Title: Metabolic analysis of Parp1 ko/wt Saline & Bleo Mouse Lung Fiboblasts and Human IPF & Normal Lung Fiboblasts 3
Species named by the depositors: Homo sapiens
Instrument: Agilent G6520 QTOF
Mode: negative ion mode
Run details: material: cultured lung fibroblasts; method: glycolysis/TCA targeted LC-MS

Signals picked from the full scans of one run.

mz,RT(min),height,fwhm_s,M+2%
209.072,29.93,5.5e2,5,-
236.173,29.93,5.4e2,9,-
437.103,29.93,5.2e2,9,-
255.820,29.93,5.1e2,10,-
884.006,29.95,7.2e2,71,-
199.168,29.95,7.0e2,28,-
339.031,29.95,6.4e2,12,-
387.015,29.95,5.4e2,14,-
325.182,29.96,5.4e2,27,-
174.955,29.98,8.7e2,73,-
330.915,29.98,6.8e2,27,-
269.244,30.00,1.0e3,36,-
116.071,30.00,4.9e2,5,-
192.956,30.01,5.9e2,34,-
249.972,30.01,5.5e2,18,-
1010.023,30.01,5.4e2,15,-
250.979,30.03,5.0e2,8,-
174.986,30.05,9.0e2,11,-
195.033,30.05,7.7e2,14,-
796.021,30.05,7.3e2,67,-
858.977,30.05,5.4e2,60,-
1006.983,30.05,4.9e2,9,-
423.091,30.06,6.5e2,36,-
279.230,30.06,5.6e2,7,-
271.087,30.08,8.4e2,37,-
225.078,30.08,7.4e2,34,-
142.021,30.08,6.1e2,11,-
325.015,30.10,9.9e2,11,-
312.903,30.10,6.2e2,13,-
257.819,30.10,5.7e2,12,-
305.017,30.11,9.0e2,32,-
299.199,30.13,7.7e2,7,-
603.965,30.13,6.5e2,13,-
347.090,30.13,5.7e2,13,-
288.911,30.13,5.6e2,6,-
1010.013,30.13,5.0e2,6,-
113.019,30.15,5.4e2,32,-
195.905,30.16,1.0e3,90,-
176.897,30.16,9.8e2,9,-
608.104,30.16,6.6e2,77,-
